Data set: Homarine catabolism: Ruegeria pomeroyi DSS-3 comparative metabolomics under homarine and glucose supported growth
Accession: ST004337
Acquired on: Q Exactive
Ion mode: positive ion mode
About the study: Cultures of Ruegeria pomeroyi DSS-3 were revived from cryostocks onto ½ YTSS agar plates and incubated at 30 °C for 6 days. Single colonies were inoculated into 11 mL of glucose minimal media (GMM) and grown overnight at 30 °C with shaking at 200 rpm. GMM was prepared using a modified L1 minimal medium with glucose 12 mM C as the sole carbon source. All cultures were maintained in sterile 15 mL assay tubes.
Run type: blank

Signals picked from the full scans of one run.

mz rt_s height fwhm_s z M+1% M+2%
137.1303 487 4.0e4 16 - - -
142.0801 488 3.7e4 11 - - -
506.7938 488 3.1e4 18 - - -
513.7469 488 2.7e4 25 - - -
144.1383 488 1.4e4 17 - - -
278.2026 488 1.3e4 46 - - -
174.0986 489 3.9e4 20 - - -
312.8879 489 3.7e4 21 - - -
155.1067 489 1.4e4 38 - - -
114.9868 490 4.9e4 25 - - -
117.1138 490 3.8e4 35 - - -
92.1315 490 3.3e4 18 - - -
85.0515 490 2.8e4 93 - - -
128.0708 490 2.2e4 42 - - -
284.0868 490 1.9e4 18 - - -
116.9848 491 4.8e4 25 - - -
310.8899 491 3.4e4 21 - - -
603.7464 491 3.2e4 19 - - -
511.7489 491 3.1e4 23 - - -
608.7012 491 2.2e4 25 - - -
186.0617 491 1.3e4 16 - - -
612.6971 492 2.7e4 22 - - -
60.0674 492 1.8e4 24 - - -
308.8920 492 1.5e4 15 - - -
247.1345 492 1.4e4 15 - - -
175.1483 492 1.4e4 39 - - -
73.0404 493 1.1e5 34 - - -
148.0394 493 2.2e4 41 - - -
510.7894 493 2.1e4 18 - - -
241.9601 493 1.3e4 37 - - -
81.0454 494 1.1e5 11 - - -
138.0914 494 6.7e4 10 - - -
167.0539 494 2.3e4 17 - - -
493.3270 494 1.5e4 23 - - -
601.7478 494 1.5e4 16 - - -
263.0420 494 1.4e4 10 - - -
116.0458 494 7.4e4 14 - - -
201.0386 494 7.0e4 17 - - -
508.7917 494 3.3e4 20 - - -
607.7421 494 3.1e4 18 - - -
317.8434 494 2.7e4 25 - - -
140.0108 494 1.7e4 36 - - -
504.7950 494 1.7e4 27 - - -
311.2328 495 1.7e4 43 - - -
81.0454 497 9.9e4 7 - - -
605.7445 497 4.2e4 20 - - -
175.1079 497 2.8e4 27 - - -
140.1070 497 1.5e4 35 - - -
398.3741 497 1.5e4 30 - - -
197.0398 498 1.2e5 32 - - -
610.6995 498 3.2e4 24 - - -
234.1854 498 3.0e4 92 - - -
154.0863 498 2.6e4 61 - - -
509.7508 498 1.5e4 26 - - -
199.0377 499 1.1e5 34 - - -
141.0470 499 1.7e4 39 - - -
313.9833 499 1.4e4 26 - - -
284.2948 500 1.6e4 38 - - -
615.6543 500 1.6e4 27 - - -
139.0728 502 3.7e4 13 - - -
153.0739 502 2.8e4 91 - - -
127.0729 503 9.6e4 90 - - -
138.0914 503 7.4e4 14 - - -
516.7040 503 1.3e4 28 - - -
95.0190 503 1.3e4 29 - - -
199.1050 503 6.5e4 13 - - -
142.0801 503 3.7e4 25 - - -
119.0856 503 1.9e4 14 - - -
133.0762 503 1.8e4 76 - - -
126.0528 503 1.8e4 38 - - -
680.4799 503 1.6e4 52 - - -
298.1235 504 4.8e4 15 - - -
141.0659 504 2.9e4 17 - - -
193.0947 504 2.0e4 37 - - -
102.0554 504 1.7e4 51 - - -
318.9389 504 1.6e4 38 - - -
245.1497 504 1.5e4 39 - - -
289.1757 504 1.5e4 35 - - -
322.7986 504 1.3e4 32 - - -
316.2847 505 1.6e4 44 - - -
134.0813 507 1.3e5 20 - - -
270.0921 507 1.9e4 16 - - -
157.0722 507 1.7e4 17 - - -
518.7022 507 1.3e4 26 - - -
215.0751 508 5.7e4 14 - - -
159.0765 508 3.4e4 22 - - -
81.0454 509 9.4e4 10 - - -
198.1126 509 2.0e4 27 - - -
112.0509 510 9.0e4 13 - - -
284.1968 510 3.1e4 61 - - -
149.0598 510 1.7e4 51 - - -
160.1081 510 1.6e4 9 - - -
256.2272 510 1.4e4 16 - - -
335.9853 512 5.7e4 21 - - -
67.0298 512 1.4e4 68 - - -
420.8465 512 1.4e4 16 - - -
475.2971 512 1.4e4 6 - - -
120.0658 512 2.8e4 31 - - -
112.0509 513 9.8e4 10 - - -
142.8694 513 4.4e4 29 - - -
